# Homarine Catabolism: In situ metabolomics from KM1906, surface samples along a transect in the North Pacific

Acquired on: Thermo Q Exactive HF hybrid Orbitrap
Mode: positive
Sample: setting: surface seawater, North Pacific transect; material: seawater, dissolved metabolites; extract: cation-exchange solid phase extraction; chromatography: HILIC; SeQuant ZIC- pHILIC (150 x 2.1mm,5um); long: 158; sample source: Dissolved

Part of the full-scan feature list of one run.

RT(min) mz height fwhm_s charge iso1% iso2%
14.66 205.947 2.7e4 9 - - -
14.66 338.885 2.5e4 13 - - -
14.66 255.116 1.9e4 44 - - -
14.68 128.082 2.1e4 86 - - -
14.70 211.097 1.5e4 8 - - -
14.73 74.061 6.3e4 437 - - -
14.73 89.108 5.2e4 92 - - -
14.73 313.996 4.4e4 63 - - -
14.73 93.045 2.7e4 37 - - -
14.73 275.928 2.1e4 32 - - -
14.73 357.099 1.9e4 73 - - -
14.73 166.065 1.7e4 53 - - -
14.75 158.165 1.6e4 10 - - -
14.76 127.087 1.8e4 54 - - -
14.76 274.894 1.6e4 26 - - -
14.78 77.039 4.1e4 38 - - -
14.78 356.881 3.4e4 47 - - -
14.78 106.972 2.0e4 44 - - -
14.78 378.863 1.7e4 30 - - -
14.79 280.900 1.9e4 32 - - -
14.79 477.869 1.7e4 35 - - -
14.79 109.065 1.6e4 6 - - -
14.81 105.043 4.3e4 23 - - -
14.81 140.143 1.5e4 11 - - -
14.82 164.930 3.6e4 38 - - -
14.82 151.097 1.5e4 44 - - -
14.84 478.866 5.2e4 183 - - -
14.84 335.978 2.9e4 25 - - -
14.84 333.056 1.7e4 22 - - -
14.84 334.090 1.6e4 36 - - -
14.84 316.189 1.6e4 26 - - -
14.85 404.859 1.6e4 38 - - -
14.87 294.973 2.1e4 34 - - -
14.87 279.903 1.8e4 24 - - -
14.90 315.921 2.7e4 21 - - -
14.90 268.893 2.4e4 47 - - -
14.90 268.250 1.5e4 36 - - -
14.92 234.077 9.5e4 51 - - -
14.92 140.959 4.5e4 67 - - -
14.92 456.883 3.5e4 41 - - -
14.92 274.910 1.7e4 20 - - -
14.92 117.066 1.7e4 9 - - -
14.92 229.199 1.6e4 56 - - -
14.92 202.933 1.6e4 7 - - -
14.93 329.280 1.7e4 24 - - -
14.93 460.854 1.5e4 21 - - -
14.96 294.952 5.2e4 74 - - -
14.96 124.041 1.8e4 35 - - -
14.99 475.894 3.5e4 132 - - -
14.99 506.853 1.8e4 10 - - -
15.01 261.121 2.6e4 28 - - -
15.01 471.935 1.5e4 23 - - -
15.03 124.041 1.9e4 30 - - -
15.03 125.108 1.5e4 47 - - -
15.04 178.123 1.8e4 78 - - -
15.04 183.102 1.7e4 23 - - -
15.06 375.938 1.7e4 36 - - -
15.06 556.843 1.6e4 43 - - -
15.07 338.870 1.9e4 25 - - -
15.07 384.403 1.9e4 69 - - -
15.07 158.165 1.7e4 58 - - -
15.07 156.077 1.6e4 23 - - -
15.09 195.122 1.8e4 25 - - -
15.09 141.047 1.6e4 29 - - -
15.10 552.871 2.7e4 102 - - -
15.10 233.123 1.6e4 7 - - -
15.12 100.040 1.7e4 32 - - -
15.13 107.967 1.8e4 54 - - -
15.15 238.035 3.5e4 21 - - -
15.15 479.863 2.6e4 36 - - -
15.15 211.097 1.8e4 44 - - -
15.23 124.097 1.8e4 100 - - -
15.24 537.166 1.8e4 34 - - -
15.26 144.081 3.0e4 13 - - -
15.26 202.144 1.7e4 18 - - -
15.26 171.102 1.6e4 28 - - -
15.28 96.056 6.7e4 16 - - -
15.28 85.051 6.7e4 9 - - -
15.28 120.056 5.0e4 11 - - -
15.28 137.057 4.3e4 9 - - -
15.28 123.056 4.0e4 13 - - -
15.28 159.022 3.3e4 7 - - -
15.28 113.046 2.9e4 17 - - -
15.28 107.061 2.7e4 10 - - -
15.28 121.051 2.1e4 9 - - -
15.28 105.070 2.1e4 19 - - -
15.28 84.081 2.0e4 7 - - -
15.28 182.027 2.0e4 58 - - -
15.28 255.116 1.9e4 55 - - -
15.28 333.056 1.7e4 18 - - -
15.28 143.011 1.7e4 46 - - -
15.28 229.199 1.6e4 12 - - -
15.29 111.056 4.9e4 18 - - -
15.29 69.045 3.7e4 18 - - -
15.29 70.041 2.5e4 11 - - -
15.29 136.062 2.3e4 11 - - -
15.29 73.040 2.1e4 20 - - -
15.29 135.067 2.0e4 13 - - -
15.29 369.135 1.8e4 26 - - -
15.29 120.081 1.6e4 12 - - -
